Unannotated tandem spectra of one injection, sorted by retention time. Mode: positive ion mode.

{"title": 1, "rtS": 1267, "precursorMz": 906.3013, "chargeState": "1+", "mz": [355.0780, 358.9700, 95.0620, 183.9880, 239.2351, 429.2330, 109.1360, 428.8850, 446.4191, 313.3340, 299.1060, 355.3810, 789.5901, 718.4440, 590.7280, 221.9111, 418.8060, 590.0681, 83.0760, 80.9290, 305.9320, 340.8950], "abundance": [100, 93, 89, 74, 61, 54, 42, 37, 33, 33, 32, 29, 29, 29, 28, 28, 27, 26, 25, 24, 23, 21]}

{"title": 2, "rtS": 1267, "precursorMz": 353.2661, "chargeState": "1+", "mz": [297.2291, 56.9781, 99.0900, 241.2150, 83.0331, 81.0150, 97.0380, 69.0301, 109.1430, 85.0340, 71.0050, 54.9641, 100.0980, 95.0290, 335.1660, 135.1231, 111.0820, 269.1350, 123.0730, 240.8750, 163.0450, 125.1451], "abundance": [100, 53, 21, 20, 19, 15, 13, 10, 9, 9, 9, 9, 9, 8, 8, 8, 8, 7, 6, 5, 5, 5]}

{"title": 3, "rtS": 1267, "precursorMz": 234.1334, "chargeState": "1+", "mz": [173.0591, 217.2171, 155.0260, 111.1140, 83.0191, 198.9891, 54.9610, 101.0640, 205.9450, 147.0730, 71.0320, 129.1030, 84.9241, 56.9591, 107.1051, 99.1150, 145.9741, 106.1060, 59.0450, 149.9691, 204.2470, 86.9731], "abundance": [100, 99, 77, 55, 21, 17, 15, 15, 12, 11, 11, 10, 8, 7, 7, 6, 5, 5, 5, 5, 4, 4]}

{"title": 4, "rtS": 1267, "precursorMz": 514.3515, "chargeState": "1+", "mz": [201.0031, 181.0520, 315.3760, 403.2021, 182.0790, 459.2560, 202.0290, 149.0190, 314.3611, 121.0151, 132.9251, 347.1411, 149.9640, 160.9391, 152.9870, 71.0110, 413.3951, 98.1240, 497.2921, 122.0070, 218.8461, 97.0890], "abundance": [100, 82, 68, 38, 31, 31, 30, 25, 24, 17, 11, 8, 6, 5, 5, 4, 4, 4, 4, 3, 3, 3]}

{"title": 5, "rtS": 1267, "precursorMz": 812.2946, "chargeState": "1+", "mz": [314.3730, 184.0390, 770.4750, 185.0070, 612.3290, 86.0390, 794.3151, 704.4720], "abundance": [100, 57, 13, 7, 4, 4, 4, 3]}

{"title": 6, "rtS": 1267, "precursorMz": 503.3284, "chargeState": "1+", "mz": [448.3370, 420.1080, 419.2910, 298.7990, 300.0141, 486.2451, 447.2111, 447.6541, 363.2790, 123.1271, 167.0531, 148.9990, 381.3921, 299.2240, 416.0590, 445.3770, 392.1861, 416.9060, 469.3361, 468.2501, 346.0891, 334.8391], "abundance": [100, 17, 9, 7, 7, 7, 7, 6, 6, 5, 5, 5, 5, 4, 4, 4, 4, 4, 3, 3, 3, 3]}

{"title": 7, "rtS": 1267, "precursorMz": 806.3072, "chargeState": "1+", "mz": [184.0800, 95.0700, 96.1030, 490.9250, 82.9761, 125.0100, 185.0800, 773.1860, 625.7401, 144.0741, 490.2431, 85.9980, 155.9020, 749.4341, 128.0910, 491.3040, 311.3311, 474.2340, 548.5840], "abundance": [100, 21, 7, 7, 6, 5, 5, 5, 4, 4, 4, 3, 3, 3, 3, 3, 3, 3, 3]}

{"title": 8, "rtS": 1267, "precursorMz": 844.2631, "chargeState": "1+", "mz": [184.1021, 74.0180, 590.0980, 75.1080, 81.0001, 369.3800, 667.8100, 170.0640, 658.2571, 808.2660, 400.3771, 695.9950, 617.9631, 387.7610, 339.0770, 296.2580, 524.2350, 224.9750, 784.3280, 314.3170, 194.8520, 103.9540], "abundance": [100, 42, 29, 11, 10, 8, 8, 7, 6, 6, 6, 6, 6, 6, 6, 6, 6, 5, 5, 5, 5, 5]}

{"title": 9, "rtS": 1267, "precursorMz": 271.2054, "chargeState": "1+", "mz": [57.0181, 95.0770, 142.1241, 253.1651, 228.9170, 215.1150, 109.0540, 229.2570, 147.1200, 69.0380, 83.0550, 159.0630, 211.1250, 173.0621, 54.9540, 71.0971, 169.0821, 130.1010, 80.9891, 161.0320, 85.1000, 121.0051], "abundance": [100, 62, 51, 51, 46, 45, 44, 42, 41, 38, 35, 33, 31, 30, 29, 28, 27, 25, 25, 23, 22, 22]}

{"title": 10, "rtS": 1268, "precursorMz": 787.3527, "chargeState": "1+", "mz": [315.2770, 316.3510, 311.3200, 772.4170, 314.3060, 310.3380, 95.0531, 184.1021, 268.2210, 267.1580, 109.0541, 80.9451, 156.1270, 169.2051, 687.4690, 157.0700, 310.8970, 96.0360, 98.0551, 771.5721, 329.3081, 491.1600], "abundance": [100, 95, 42, 39, 31, 28, 26, 24, 14, 10, 9, 8, 7, 7, 6, 6, 6, 5, 4, 4, 4, 4]}

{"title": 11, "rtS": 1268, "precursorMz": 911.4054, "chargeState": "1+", "mz": [142.0300, 88.1020, 449.2560, 368.3091, 111.0250, 506.3950, 547.1090, 636.1280, 679.5000, 801.6370, 273.9451, 105.0590, 356.1490, 477.9730, 799.2220, 164.9450, 554.3150, 509.8120, 523.3830, 703.9370, 269.1691, 526.3541], "abundance": [100, 21, 6, 5, 4, 4, 4, 4, 4, 4, 4, 3, 3, 3, 3, 3, 3, 3, 3, 3, 3, 3]}

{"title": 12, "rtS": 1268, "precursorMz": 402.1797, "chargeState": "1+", "mz": [225.0150, 226.0401, 296.1240, 240.0891, 239.1391, 99.0230, 222.0500, 221.0690, 300.0370, 291.1190, 347.0710, 149.0130, 100.0370, 295.0941, 73.0421, 171.1760, 314.1000, 167.9970, 299.0880, 166.9860, 91.0670, 123.0410], "abundance": [100, 93, 80, 67, 58, 57, 43, 42, 33, 32, 27, 24, 23, 21, 20, 20, 20, 18, 18, 17, 15, 14]}

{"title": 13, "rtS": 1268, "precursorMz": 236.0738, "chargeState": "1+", "mz": [219.0480, 140.9810, 56.9720, 95.0240, 180.0560, 104.0580, 55.8950, 58.0241, 105.0400, 133.0940, 179.1580, 76.9920, 159.0470, 109.1300, 107.1050, 59.0230, 89.0091, 135.0211, 121.0070, 218.1360, 170.9160, 220.9700], "abundance": [100, 47, 39, 39, 32, 24, 24, 13, 13, 12, 11, 10, 7, 7, 6, 6, 6, 6, 6, 5, 5, 4]}

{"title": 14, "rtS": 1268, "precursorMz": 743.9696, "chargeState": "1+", "mz": [620.8900, 538.9390, 511.9640, 496.8420, 454.8300, 266.2610, 248.2230, 490.2630, 489.8220, 81.1001, 240.1910, 534.0040, 578.7610, 109.0860, 149.1231, 470.2050, 97.0610, 469.7371, 427.7150, 525.9971, 83.0590, 126.0581], "abundance": [100, 99, 76, 59, 47, 46, 41, 38, 37, 34, 27, 22, 22, 22, 21, 20, 20, 20, 20, 19, 18, 17]}

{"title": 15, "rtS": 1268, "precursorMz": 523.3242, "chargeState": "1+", "mz": [184.0571, 104.0991, 463.3620, 185.0710, 505.3170, 105.1380, 365.2440, 209.1290, 86.0760, 339.1151, 487.4920, 95.0450, 467.3260, 403.3120, 149.1750, 446.2261], "abundance": [100, 70, 40, 31, 21, 18, 7, 5, 5, 4, 4, 4, 3, 3, 3, 3]}

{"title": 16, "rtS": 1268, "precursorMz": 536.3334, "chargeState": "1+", "mz": [298.9470, 415.0720, 149.0220, 281.0700, 167.0250, 344.9150, 358.9940, 184.0540, 503.0891, 239.0020, 221.0670, 91.0080, 518.4120, 223.1210, 73.0410, 74.0071, 133.0460], "abundance": [100, 26, 15, 14, 13, 11, 11, 11, 10, 8, 7, 6, 6, 5, 5, 4, 4]}

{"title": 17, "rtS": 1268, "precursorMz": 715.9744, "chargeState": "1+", "mz": [384.6721, 426.7780, 510.9391, 468.7761, 578.9221, 542.9660, 514.8550, 483.8610, 606.1710, 564.9860, 441.7210, 591.9091, 472.7220, 400.7801, 425.8830, 515.7150, 489.8600, 469.1790, 357.0050, 526.8800, 564.3380, 605.7620], "abundance": [100, 83, 73, 59, 49, 46, 33, 32, 31, 25, 24, 24, 21, 19, 18, 15, 15, 14, 14, 12, 12, 10]}

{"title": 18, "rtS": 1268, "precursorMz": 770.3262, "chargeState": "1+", "mz": [490.0700, 316.3101, 315.3500, 534.0520, 294.3271, 184.0480, 97.0831, 69.0380, 314.2910, 111.1291, 74.0240, 728.3541, 71.0451, 85.0801, 239.1400, 126.1121, 298.9571, 225.0090], "abundance": [100, 38, 37, 36, 18, 17, 16, 14, 14, 7, 7, 6, 6, 5, 3, 3, 3, 3]}

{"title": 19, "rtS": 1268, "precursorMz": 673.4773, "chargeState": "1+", "mz": [184.0990, 119.0370, 120.1431], "abundance": [100, 20, 14]}

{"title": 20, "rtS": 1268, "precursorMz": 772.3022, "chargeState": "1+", "mz": [490.0560, 491.0960, 534.0920, 535.0510, 184.0730, 295.3520, 269.3391, 68.9771, 97.1131, 314.2590, 268.1941, 316.2910, 315.3020, 317.2810, 294.2990, 756.5090, 239.2040, 729.3520, 73.9561, 71.0120, 112.0240, 84.0650], "abundance": [100, 93, 45, 43, 38, 32, 31, 30, 26, 24, 24, 23, 19, 18, 18, 17, 13, 11, 11, 11, 11, 11]}

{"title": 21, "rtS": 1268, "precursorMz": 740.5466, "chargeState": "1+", "mz": [88.0481, 119.0650, 184.1151, 740.5441], "abundance": [100, 29, 13, 8]}

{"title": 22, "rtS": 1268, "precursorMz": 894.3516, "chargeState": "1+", "mz": [125.0310, 183.9430, 356.9800, 642.2911, 194.2221, 705.1950, 479.0211, 104.0050, 403.7120, 442.0271, 501.0750, 546.2820, 624.4310, 724.4901, 595.2950, 526.5681, 571.0120, 613.3330, 640.7670, 651.3571, 858.6950, 656.1011], "abundance": [100, 19, 13, 12, 11, 10, 10, 10, 9, 9, 8, 8, 8, 8, 8, 8, 7, 7, 7, 7, 7, 7]}

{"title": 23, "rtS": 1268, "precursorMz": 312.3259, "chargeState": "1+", "mz": [297.0970, 240.1380, 222.0510, 56.9640, 256.2040, 284.1941, 249.1250, 225.9940, 228.1200, 239.0450, 221.0491, 91.0480, 227.1560, 255.0671, 59.8971, 58.0080, 267.2350, 95.1320, 71.0740, 238.1370, 81.0621, 270.1830], "abundance": [100, 94, 65, 56, 54, 44, 39, 38, 37, 33, 28, 26, 20, 17, 16, 15, 15, 15, 14, 14, 11, 10]}

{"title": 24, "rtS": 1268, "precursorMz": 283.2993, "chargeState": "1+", "mz": [142.0630, 88.0650, 54.9711, 57.0181, 69.0161], "abundance": [100, 38, 12, 6, 4]}

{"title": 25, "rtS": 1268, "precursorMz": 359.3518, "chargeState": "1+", "mz": [99.0660, 89.0561, 99.9850, 56.9781, 107.1040, 71.0291, 303.0351, 85.0970, 270.0880, 341.3680, 95.1191, 177.0960, 81.0540, 123.0220, 55.0080, 68.9881, 97.0680, 83.1020, 226.1421, 149.0840, 151.0650, 73.1060], "abundance": [100, 51, 43, 38, 32, 25, 23, 20, 15, 13, 12, 11, 11, 10, 9, 9, 9, 9, 7, 7, 6, 5]}

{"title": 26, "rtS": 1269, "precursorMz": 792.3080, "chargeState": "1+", "mz": [489.9590, 491.0770, 773.3260, 534.0520, 295.3460, 269.3280, 534.8141, 184.0420, 97.0651, 83.0500, 69.0691, 535.2690, 608.5680, 98.1030, 85.1070, 729.4390, 73.9010, 732.5000, 294.2880, 71.0380, 112.1451, 69.9500], "abundance": [100, 61, 58, 41, 22, 20, 19, 18, 18, 16, 15, 13, 9, 9, 9, 9, 8, 8, 6, 6, 6, 6]}

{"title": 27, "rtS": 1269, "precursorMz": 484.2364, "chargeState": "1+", "mz": [285.1850, 202.0060, 371.7031, 123.1290, 399.8360, 102.0130, 284.8050, 133.0990, 355.2670, 335.2650, 431.5050, 97.0530, 379.0500, 318.0820, 184.1280, 413.3151, 216.0211, 384.2801, 88.9840, 406.7151, 85.0250, 400.2740], "abundance": [100, 94, 83, 75, 59, 56, 52, 44, 41, 38, 36, 34, 34, 30, 29, 28, 28, 27, 26, 24, 22, 22]}

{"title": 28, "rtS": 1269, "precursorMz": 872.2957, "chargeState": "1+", "mz": [589.9501, 268.3000, 633.9980, 96.9920, 184.0050, 102.1190, 294.1381, 140.0070, 82.9800, 153.9930, 520.8810, 774.4420, 125.1340, 678.4080, 308.1200, 604.2861, 294.7500, 830.3060, 770.1591, 407.1880, 85.8721, 813.5910], "abundance": [100, 38, 27, 14, 13, 13, 12, 10, 8, 8, 8, 8, 6, 5, 5, 5, 5, 5, 5, 4, 4, 4]}

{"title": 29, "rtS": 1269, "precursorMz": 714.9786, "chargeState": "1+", "mz": [509.8910, 425.8280, 383.8271, 605.0420, 467.8650, 577.9401, 398.7471, 541.7000, 513.7300, 591.1570, 483.0010, 355.7350, 399.7530, 535.7711, 383.4201, 494.7141, 466.8760, 514.0950, 426.3770, 590.8160, 542.0550, 522.8210], "abundance": [100, 86, 75, 74, 69, 52, 38, 37, 35, 28, 27, 27, 25, 21, 19, 19, 18, 15, 14, 14, 14, 13]}

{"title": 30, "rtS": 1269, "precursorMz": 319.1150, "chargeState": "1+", "mz": [99.0000, 95.0200, 109.1251, 57.0110, 134.9211, 121.0730, 148.9950, 81.0201, 301.3201, 150.9941, 123.0821, 83.0321, 175.1430, 84.9701, 137.1201, 147.0031, 259.1830, 164.9561, 191.0000, 263.2020, 113.1030, 163.0551], "abundance": [100, 43, 42, 40, 35, 31, 29, 29, 28, 26, 25, 20, 19, 19, 18, 17, 16, 16, 16, 15, 14, 14]}

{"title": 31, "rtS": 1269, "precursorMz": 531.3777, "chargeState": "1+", "mz": [201.0051, 180.9641, 314.3061, 218.9680, 514.4350, 103.9810, 184.1350, 119.1191, 148.9840, 513.2860, 185.0680, 105.0960, 475.2900, 458.2270, 121.0260, 133.0640, 186.1091, 86.0480, 102.0351, 97.0200, 370.1980, 85.0161], "abundance": [100, 49, 42, 21, 17, 16, 15, 14, 11, 10, 9, 8, 8, 8, 6, 6, 5, 4, 3, 3, 3, 3]}

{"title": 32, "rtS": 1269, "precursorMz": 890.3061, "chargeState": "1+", "mz": [268.3210, 589.9100, 872.3271, 100.0960, 590.3550, 828.4340, 766.9320, 732.3630, 82.8990, 590.9170, 816.2570, 701.8160, 401.3481, 312.3170, 475.3040, 310.9510, 184.0531, 671.5161, 595.0861, 309.0850, 233.1430, 709.9560], "abundance": [100, 90, 66, 55, 53, 42, 40, 38, 37, 36, 35, 34, 33, 33, 31, 30, 30, 29, 29, 28, 28, 27]}

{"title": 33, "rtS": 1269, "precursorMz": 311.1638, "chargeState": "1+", "mz": [56.9070, 255.1490, 239.0430, 283.1750, 221.0760, 227.0891, 225.0690, 73.0510, 91.0471, 199.1060, 237.1330, 213.0310, 269.1050, 241.0610, 209.1820, 83.0671, 69.0570, 296.0900, 254.1970, 215.1060, 97.1180, 253.1530], "abundance": [100, 97, 75, 63, 53, 46, 28, 15, 13, 12, 12, 11, 9, 8, 8, 7, 6, 6, 6, 5, 5, 5]}

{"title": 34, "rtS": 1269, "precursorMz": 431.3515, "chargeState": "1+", "mz": [166.9790, 360.9990, 164.9980, 413.3101, 68.9210, 72.9710, 207.1291, 375.3610, 83.0310, 57.0111, 97.0600, 70.9861, 203.1890, 123.0500, 179.0180, 91.0581, 151.0110, 217.0720, 193.0211, 95.0620, 85.0800, 148.9550], "abundance": [100, 47, 28, 27, 23, 21, 20, 20, 20, 19, 18, 17, 17, 17, 16, 16, 15, 15, 15, 14, 13, 12]}

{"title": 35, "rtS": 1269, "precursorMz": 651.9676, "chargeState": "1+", "mz": [552.0161, 524.9720, 509.8971, 383.7021, 483.0030, 468.0980, 467.7190, 584.0161, 355.6541, 510.3320, 441.7050, 184.1860, 398.7771, 398.4130, 384.0881, 424.8280, 400.3940, 617.1410, 397.9871, 482.5780, 514.1240, 483.7721], "abundance": [100, 57, 44, 30, 23, 22, 19, 17, 16, 15, 10, 9, 9, 8, 8, 8, 7, 6, 6, 6, 6, 6]}

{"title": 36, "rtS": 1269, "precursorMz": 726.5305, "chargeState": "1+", "mz": [184.0710, 119.1131, 73.9930, 500.7380, 291.1081, 467.7840, 313.1360, 667.4861, 413.2370, 185.0070, 240.1840, 708.2241, 543.2940, 648.9161, 502.4051, 299.0400, 519.2200, 102.1211, 123.0040, 109.1130], "abundance": [100, 88, 77, 7, 6, 5, 5, 5, 5, 4, 4, 4, 4, 4, 4, 4, 3, 3, 3, 3]}

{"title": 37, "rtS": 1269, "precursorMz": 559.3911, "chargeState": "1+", "mz": [347.2330, 403.2660, 441.2380, 291.1490, 503.3300, 485.2800, 429.3180, 541.4250, 447.2600, 241.0990, 297.1731, 459.4080, 485.7161, 151.1320, 182.1290, 385.3930, 215.1071, 197.1510], "abundance": [100, 35, 21, 21, 17, 13, 13, 12, 8, 7, 6, 5, 5, 5, 4, 4, 3, 3]}

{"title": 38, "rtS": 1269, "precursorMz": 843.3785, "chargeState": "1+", "mz": [73.9680, 615.9990, 184.0760, 616.8301, 656.8141, 556.8220, 722.2441, 86.1180, 642.8630, 660.6680, 740.1351, 586.2690, 655.4960, 672.8580, 570.7560, 124.9181, 785.2910, 694.3200, 487.3000, 797.3250, 321.0221, 448.9160], "abundance": [100, 92, 88, 64, 41, 24, 22, 21, 21, 21, 20, 20, 20, 19, 18, 17, 15, 15, 14, 14, 13, 13]}

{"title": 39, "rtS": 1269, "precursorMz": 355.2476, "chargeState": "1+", "mz": [284.9911, 73.0471, 91.0080, 56.9730, 187.0270, 299.1660, 268.9290, 249.1711, 267.1150, 83.0420, 97.1230, 243.1860, 111.1320, 123.0890, 337.4040, 95.0900, 137.0670, 66.9560, 109.0410, 99.0220, 133.0670, 68.9590], "abundance": [100, 61, 55, 24, 19, 14, 13, 12, 9, 8, 8, 7, 7, 6, 6, 6, 5, 5, 5, 5, 5, 5]}

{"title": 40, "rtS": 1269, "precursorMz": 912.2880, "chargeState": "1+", "mz": [356.7650, 142.0811, 746.1820, 142.9801, 400.8401, 627.3400, 475.8151, 538.3170, 472.8210, 655.9400, 299.8300, 88.0830, 638.1470, 246.0901, 544.1930, 206.1531, 868.8140, 314.9940, 466.7330, 328.6580, 444.8511, 426.7381], "abundance": [100, 81, 59, 56, 48, 41, 34, 30, 28, 28, 28, 28, 28, 26, 26, 25, 25, 24, 24, 24, 23, 23]}

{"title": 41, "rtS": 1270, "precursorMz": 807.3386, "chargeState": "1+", "mz": [184.1391, 184.9440, 772.3550, 490.0301, 183.8220, 662.5620, 534.1680, 95.0370], "abundance": [100, 13, 11, 10, 8, 7, 6, 3]}

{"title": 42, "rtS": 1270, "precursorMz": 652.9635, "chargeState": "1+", "mz": [119.1090, 553.9150, 120.0520, 637.3781, 511.8760, 581.4480, 469.7870, 526.8920, 427.7820, 581.0490, 442.9410, 585.9611, 385.7931, 400.8721, 356.8150, 470.1200, 529.9510, 558.7280, 442.4320, 484.8000, 525.2360, 90.9241], "abundance": [100, 39, 28, 18, 17, 16, 16, 15, 11, 10, 10, 8, 8, 6, 4, 4, 4, 4, 4, 4, 3, 3]}

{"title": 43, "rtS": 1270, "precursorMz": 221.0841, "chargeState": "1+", "mz": [148.9821, 73.0061, 91.0551, 93.0141, 209.0121, 75.0400, 177.0701, 121.0731, 56.9100, 95.0960, 195.0460, 44.9970, 109.0500, 139.0271, 81.0331, 181.0710, 107.0340, 89.0080, 54.9331, 125.1470], "abundance": [100, 30, 27, 12, 12, 9, 8, 7, 7, 6, 6, 5, 5, 5, 4, 4, 4, 4, 4, 3]}

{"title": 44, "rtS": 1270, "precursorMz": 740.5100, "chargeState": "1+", "mz": [88.0960, 740.5160, 119.0440, 184.0030, 282.2101, 653.4291, 581.4490, 611.1080, 536.1551, 86.0191, 431.3560, 184.9881, 373.3771, 555.3210, 282.9281, 518.1011, 139.0940, 133.0521, 562.2930, 467.3530, 110.9860, 665.5730], "abundance": [100, 40, 30, 23, 18, 8, 7, 6, 6, 5, 5, 5, 4, 4, 4, 4, 3, 3, 3, 3, 3, 3]}

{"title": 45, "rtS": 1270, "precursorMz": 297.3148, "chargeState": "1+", "mz": [226.9790, 56.9670, 241.0871, 225.0161, 91.0820, 69.0851, 73.0120, 81.0960, 228.9720, 83.1201, 283.1040, 85.0470, 95.0420, 132.9971, 121.1230, 111.1150, 109.1110, 279.2120, 92.9621, 123.0340, 280.9550, 237.0850], "abundance": [100, 92, 59, 41, 32, 27, 26, 26, 22, 17, 16, 14, 14, 14, 12, 11, 11, 11, 11, 10, 10, 10]}

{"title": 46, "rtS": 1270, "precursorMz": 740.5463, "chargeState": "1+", "mz": [88.1000, 183.9810, 381.2780, 494.9401, 558.5860, 452.9020, 120.1121, 282.2031, 118.9700, 88.9961, 569.4070, 619.0390, 441.3650, 596.9761, 313.1370, 80.9770, 677.4901, 544.1730, 612.2190, 100.9890, 164.9271, 415.2430], "abundance": [100, 95, 60, 23, 22, 20, 20, 18, 15, 14, 13, 12, 12, 12, 12, 12, 11, 10, 9, 9, 9, 9]}

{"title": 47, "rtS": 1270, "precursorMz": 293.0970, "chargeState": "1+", "mz": [123.0831, 101.0151, 149.0370, 56.9920, 197.0700, 71.0650, 95.0760, 275.1771, 109.0871, 83.0431, 96.9800, 136.9850, 195.2050, 69.0810, 102.0870, 121.1121, 81.1050, 163.0551, 58.9621, 181.0050, 236.8900, 201.0750], "abundance": [100, 68, 48, 14, 13, 12, 11, 9, 8, 7, 7, 6, 6, 6, 5, 5, 5, 4, 4, 4, 4, 4]}

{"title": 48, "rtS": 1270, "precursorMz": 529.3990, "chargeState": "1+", "mz": [184.0921, 104.0581, 511.4791, 473.3250, 86.0910, 346.3300], "abundance": [100, 76, 20, 8, 4, 4]}

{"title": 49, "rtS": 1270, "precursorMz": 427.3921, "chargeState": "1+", "mz": [203.1270, 139.1581, 185.1010, 71.0401, 56.9670, 149.0891, 97.1180], "abundance": [100, 30, 27, 15, 9, 4, 3]}

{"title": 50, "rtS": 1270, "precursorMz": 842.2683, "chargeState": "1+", "mz": [616.0090, 656.0380, 124.9910, 183.9901, 569.9000, 291.0471, 642.0100, 321.2791, 724.3391, 710.2241, 724.0001, 726.1370, 626.0031, 641.1151, 626.4310, 613.1210, 682.3641, 768.1130, 486.4150, 668.2640, 179.1580, 659.4400], "abundance": [100, 96, 32, 29, 26, 13, 11, 11, 11, 11, 10, 10, 9, 9, 9, 8, 7, 7, 7, 7, 7, 6]}

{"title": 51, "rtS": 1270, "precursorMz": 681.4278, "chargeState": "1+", "mz": [513.2471, 569.3650, 625.3491, 537.3330, 535.3840, 591.3450, 481.2701, 495.2271, 647.4530, 457.0951, 439.2070, 479.3040, 649.4590, 593.3050, 383.1251, 551.3480, 239.1450, 184.2050, 663.2630], "abundance": [100, 99, 49, 28, 26, 26, 24, 19, 13, 9, 8, 7, 6, 5, 5, 4, 4, 4, 3]}

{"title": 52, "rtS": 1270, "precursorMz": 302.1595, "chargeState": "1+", "mz": [99.0230, 102.0360, 201.9420, 213.0991, 56.9530, 54.9490, 163.0880, 95.0050, 70.9820, 123.0631, 81.0330, 140.9501, 107.1270, 85.0420, 284.0520, 133.0810, 105.0421, 256.1400, 109.0090, 116.9570, 83.0580, 93.0800], "abundance": [100, 28, 13, 13, 13, 11, 10, 10, 9, 9, 9, 9, 8, 7, 7, 7, 6, 6, 6, 6, 5, 5]}

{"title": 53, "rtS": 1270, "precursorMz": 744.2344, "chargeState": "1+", "mz": [248.2321, 538.9910, 184.0471, 266.1411, 620.9470, 511.8420, 81.0450, 496.7650, 454.7381, 121.1181, 490.0630, 69.0520, 109.1460, 469.6950, 97.1300, 412.9140, 66.9100, 166.0530, 135.1550, 525.8281, 267.2610, 468.6801], "abundance": [100, 85, 74, 72, 65, 59, 50, 33, 31, 30, 28, 27, 25, 25, 21, 19, 17, 17, 16, 15, 14, 13]}

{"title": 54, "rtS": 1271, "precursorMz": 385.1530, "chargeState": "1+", "mz": [227.0571, 225.0741, 241.0941, 331.1200, 301.1140, 239.0420, 149.0240, 166.9430, 223.1181, 73.0870, 226.0360, 297.0040, 299.0700, 328.2680, 229.0690, 91.0330, 275.0400, 220.9900, 57.0090, 358.9171, 67.0520, 85.0430], "abundance": [100, 66, 48, 42, 38, 36, 35, 31, 31, 31, 30, 25, 25, 25, 24, 21, 20, 20, 16, 13, 13, 12]}

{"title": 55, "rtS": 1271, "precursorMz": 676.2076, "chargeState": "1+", "mz": [230.1821, 184.0921, 509.9311, 551.9921, 467.8361, 383.6681, 524.9271, 355.6630, 229.8221, 71.0590, 440.9160, 426.0221, 507.9950], "abundance": [100, 17, 9, 9, 8, 7, 5, 4, 4, 4, 4, 3, 3]}

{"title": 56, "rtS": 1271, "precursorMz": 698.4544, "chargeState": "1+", "mz": [238.9621, 569.4080, 625.4060, 221.0500, 225.0710, 295.0341, 299.0840, 513.2900, 369.1211, 681.4530, 149.0180, 166.9910, 119.1401, 647.5370, 227.0040, 72.9451, 355.2151, 515.5530, 91.0380, 593.3350, 638.4460, 495.3370], "abundance": [100, 73, 73, 73, 68, 62, 59, 45, 41, 35, 30, 28, 25, 22, 12, 12, 11, 11, 10, 9, 8, 8]}

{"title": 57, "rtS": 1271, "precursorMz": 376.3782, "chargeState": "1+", "mz": [88.9820, 107.0430, 71.0970, 57.0041, 340.2910, 123.1261, 130.1610, 341.3550, 102.0930, 95.1241, 97.0220, 283.2790, 285.1900, 330.0800, 171.0750, 83.0420, 144.9980, 149.0831, 150.9550, 368.2150, 73.0131, 84.1051], "abundance": [100, 97, 64, 55, 53, 50, 49, 48, 23, 17, 17, 16, 16, 16, 16, 16, 13, 13, 13, 13, 12, 12]}

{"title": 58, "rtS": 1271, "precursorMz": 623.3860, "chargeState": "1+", "mz": [511.3051, 567.3850, 455.1980, 399.0910], "abundance": [100, 52, 26, 5]}

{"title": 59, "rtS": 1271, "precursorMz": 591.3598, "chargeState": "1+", "mz": [535.3181, 479.2321, 429.2371, 373.0860, 485.1440, 423.2200], "abundance": [100, 37, 20, 11, 11, 5]}

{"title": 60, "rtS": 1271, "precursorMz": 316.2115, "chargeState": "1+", "mz": [216.0960, 102.0990, 57.0580, 176.1280, 81.0050, 123.0710, 140.0800, 139.1260, 203.9731, 203.1060, 85.0480, 158.9130, 70.9930, 122.0870, 91.0890, 185.1491, 149.9261, 109.1260, 93.0830, 281.1201, 81.9451, 151.0240], "abundance": [100, 44, 43, 35, 30, 25, 24, 23, 21, 19, 19, 18, 18, 17, 16, 13, 13, 12, 12, 11, 11, 11]}

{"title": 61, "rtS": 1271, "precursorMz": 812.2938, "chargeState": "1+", "mz": [184.0580, 628.0861, 628.5400, 555.9800, 619.6820, 337.3661, 796.2250, 194.8720, 343.3750, 656.2670, 369.2460, 136.8810, 428.1080, 725.7480, 464.0391, 179.8191, 365.1150, 457.7110, 353.7780, 599.1910, 690.4901, 571.2281], "abundance": [100, 93, 22, 18, 10, 9, 9, 9, 9, 8, 8, 8, 8, 8, 7, 7, 7, 7, 7, 7, 6, 6]}

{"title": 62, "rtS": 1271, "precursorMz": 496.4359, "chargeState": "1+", "mz": [184.0231, 104.1350, 340.3141, 478.3741, 123.1440, 86.0711, 283.2401, 313.3330], "abundance": [100, 65, 44, 15, 8, 6, 6, 4]}

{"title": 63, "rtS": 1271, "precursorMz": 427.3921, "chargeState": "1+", "mz": [203.0840, 204.0771, 139.1040, 185.1690, 70.9841, 140.0870, 186.0930, 121.0891, 56.9510, 81.0551, 122.0891, 149.0860, 72.0800, 97.1000, 165.1020, 95.1130, 69.0321, 109.0790, 111.0700, 150.1110], "abundance": [100, 71, 32, 23, 17, 16, 15, 14, 13, 7, 6, 5, 5, 5, 4, 4, 4, 4, 3, 3]}

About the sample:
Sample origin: Homo sapiens
Instrument: Orbitrap Eclipse
Preparation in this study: NIST SRM 1950 plasma lipid extract, capillary nanoLC, nanoelectrospray, Orbitrap Eclipse; data-dependent MS/MS acquired in Orbitrap or linear ion trap.
Method: MS/MS in quadrupole linear ion trap
Material: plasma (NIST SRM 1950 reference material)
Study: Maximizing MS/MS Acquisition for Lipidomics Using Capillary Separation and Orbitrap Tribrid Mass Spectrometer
